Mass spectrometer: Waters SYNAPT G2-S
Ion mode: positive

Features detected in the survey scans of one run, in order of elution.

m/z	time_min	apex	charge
128.062	5.90	3.4e3	-
143.086	5.90	3.0e3	-
467.187	5.90	3.0e3	1
229.143	5.90	2.9e3	-
157.101	5.90	2.7e3	-
183.117	5.90	2.5e3	-
117.070	5.90	2.1e3	-
463.155	5.96	1.9e4	-
165.091	5.96	8.9e3	-
151.075	5.96	8.6e3	-
478.173	5.96	4.9e3	1
247.132	5.96	3.8e3	-
180.101	5.96	3.6e3	-
341.119	6.04	5.2e3	-
324.180	6.04	4.5e3	-
249.112	6.04	3.7e3	-
401.177	6.04	3.0e3	-
448.160	6.04	2.1e3	-
229.086	6.09	6.6e4	-
273.108	6.09	1.5e4	-
455.187	6.09	1.1e4	-
431.187	6.09	1.0e4	-
411.161	6.09	1.0e4	1
131.086	6.09	5.3e3	-
105.070	6.09	2.4e3	-
288.159	6.18	1.7e4	-
464.191	6.18	1.5e4	-
533.234	6.18	9.9e3	1
291.119	6.18	7.9e3	-
237.148	6.18	5.0e3	-
285.183	6.18	4.2e3	-
310.141	6.18	3.9e3	-
219.138	6.18	3.4e3	-
261.148	6.18	3.3e3	-
195.066	6.18	2.7e3	-
429.172	6.18	2.6e3	-
187.149	6.18	2.5e3	-
233.153	6.18	2.2e3	-
457.203	6.23	1.7e4	-
331.227	6.23	1.5e4	-
332.183	6.23	1.4e4	-
295.205	6.23	1.0e4	-
507.256	6.23	8.2e3	1
365.119	6.23	6.8e3	-
607.307	6.23	5.3e3	-
301.141	6.23	5.3e3	-
409.146	6.23	4.8e3	-
255.210	6.23	4.0e3	-
223.169	6.23	3.8e3	-
133.102	6.23	3.4e3	-
297.167	6.23	3.3e3	-
301.182	6.23	3.2e3	-
205.159	6.23	2.8e3	-
297.220	6.23	2.3e3	-
259.132	6.23	2.2e3	-
145.102	6.23	2.2e3	-
315.230	6.23	2.2e3	-
310.201	6.29	3.2e6	1
251.128	6.29	6.6e4	1
121.102	6.29	1.4e4	-
149.096	6.29	1.1e4	-
490.263	6.29	1.1e4	-
358.258	6.29	8.2e3	1
299.200	6.29	7.6e3	-
271.205	6.29	6.9e3	1
317.210	6.29	6.2e3	-
269.190	6.29	4.0e3	-
253.195	6.29	3.5e3	-
273.221	6.29	2.8e3	-
412.284	6.37	9.4e4	-
300.217	6.37	7.3e4	-
274.144	6.37	1.2e4	-
505.239	6.37	4.9e3	-
354.227	6.37	2.7e3	-
267.122	6.43	8.2e3	-
204.087	6.43	5.4e3	-
476.190	6.43	5.3e3	-
275.127	6.43	2.8e3	-
333.241	6.43	2.1e3	-
185.097	6.51	8.0e4	-
413.177	6.51	1.1e4	1
453.208	6.51	1.1e4	-
435.197	6.51	8.8e3	-
389.121	6.51	7.1e3	1
153.128	6.51	7.0e3	-
549.265	6.51	5.8e3	1
547.249	6.51	5.5e3	-
287.200	6.51	5.3e3	-
135.117	6.51	5.1e3	-
453.172	6.51	4.5e3	-
237.147	6.51	4.2e3	-
400.269	6.51	3.8e3	-
152.062	6.51	3.7e3	-
529.260	6.51	3.7e3	-
201.163	6.51	3.3e3	-
233.117	6.51	3.1e3	-
293.135	6.51	3.1e3	-
172.976	6.51	2.9e3	-
503.224	6.51	2.9e3	-
141.070	6.51	2.6e3	-
312.217	6.57	1.8e5	1
356.243	6.57	3.8e4	1
253.143	6.57	6.7e3	-
439.193	6.57	5.7e3	1
177.091	6.57	5.4e3	-
199.022	6.57	4.0e3	-
535.249	6.57	4.0e3	-
427.196	6.57	2.8e3	-
217.031	6.57	2.2e3	-
367.135	6.65	9.8e3	-
344.243	6.65	7.1e3	-
279.158	6.65	6.3e3	-
360.274	6.65	3.5e3	-
450.214	6.65	3.4e3	-
314.232	6.71	4.9e5	1
255.159	6.71	1.8e4	-
451.192	6.71	1.3e4	-
204.087	6.71	1.2e4	-
138.055	6.71	1.1e4	-
295.151	6.71	9.0e3	-
277.141	6.71	6.3e3	-
259.132	6.71	4.0e3	-
151.075	6.71	3.1e3	-
191.106	6.71	3.0e3	-
231.138	6.71	2.7e3	-
355.262	6.77	3.3e5	1
373.273	6.77	6.5e4	-
337.252	6.77	1.6e4	-
358.258	6.77	1.3e4	-
326.232	6.77	1.2e4	-
533.270	6.77	7.9e3	-
589.296	6.77	5.9e3	-
217.159	6.77	2.9e3	-
213.164	6.77	2.7e3	-
241.195	6.77	2.5e3	-
235.169	6.77	2.4e3	-
591.312	6.85	1.9e4	-
357.278	6.85	1.7e4	1
237.148	6.85	9.9e3	-
161.133	6.85	7.1e3	-
413.177	6.85	6.1e3	-
391.207	6.85	4.7e3	-
607.307	6.85	3.8e3	-
319.190	6.85	3.8e3	-
391.134	6.85	3.7e3	-
165.091	6.85	3.2e3	-
353.193	6.85	3.1e3	-
413.265	6.85	2.8e3	1
485.233	6.85	2.6e3	-
487.228	6.85	2.5e3	-
301.179	6.85	2.5e3	-
415.192	6.91	7.6e4	-
535.286	6.91	1.4e4	-
317.174	6.91	1.1e4	-
257.226	6.91	7.1e3	-
437.175	6.91	4.5e3	-
239.162	6.91	3.6e3	-
209.117	6.99	6.5e4	-
441.208	6.99	2.1e4	1
489.245	6.99	2.0e4	-
328.247	6.99	2.0e4	1
340.247	6.99	1.2e4	-
317.250	6.99	7.8e3	1
476.229	6.99	7.2e3	-
369.151	6.99	4.9e3	-
261.109	6.99	4.0e3	1
651.369	6.99	3.9e3	-
265.178	6.99	3.3e3	-
189.164	6.99	2.4e3	-
255.210	7.05	2.6e4	-
341.248	7.05	8.7e3	-
273.221	7.05	8.3e3	-
393.151	7.05	6.7e3	-
330.263	7.05	5.1e3	-
353.246	7.05	2.7e3	-
163.148	7.05	2.3e3	-
414.299	7.13	1.7e4	1
472.302	7.13	7.4e3	-
384.273	7.13	4.0e3	-
432.309	7.13	3.6e3	-
631.344	7.13	3.3e3	-
609.361	7.13	2.9e3	-
512.265	7.19	3.7e3	-
448.305	7.25	5.7e4	-
470.286	7.25	2.5e4	-
342.263	7.25	1.3e4	-
339.177	7.25	2.3e3	-
513.266	7.33	5.0e3	-
416.315	7.52	1.2e4	-
228.268	7.66	2.3e3	-
139.988	7.71	4.5e3	-
350.253	7.71	2.4e3	-
115.965	7.79	2.2e3	-
307.187	8.06	4.0e3	1
359.240	8.18	2.0e4	1
332.331	8.26	1.6e4	-
241.177	8.26	3.0e3	-
365.135	8.59	3.7e4	1
335.219	8.64	4.1e3	-
381.109	8.64	2.9e3	-
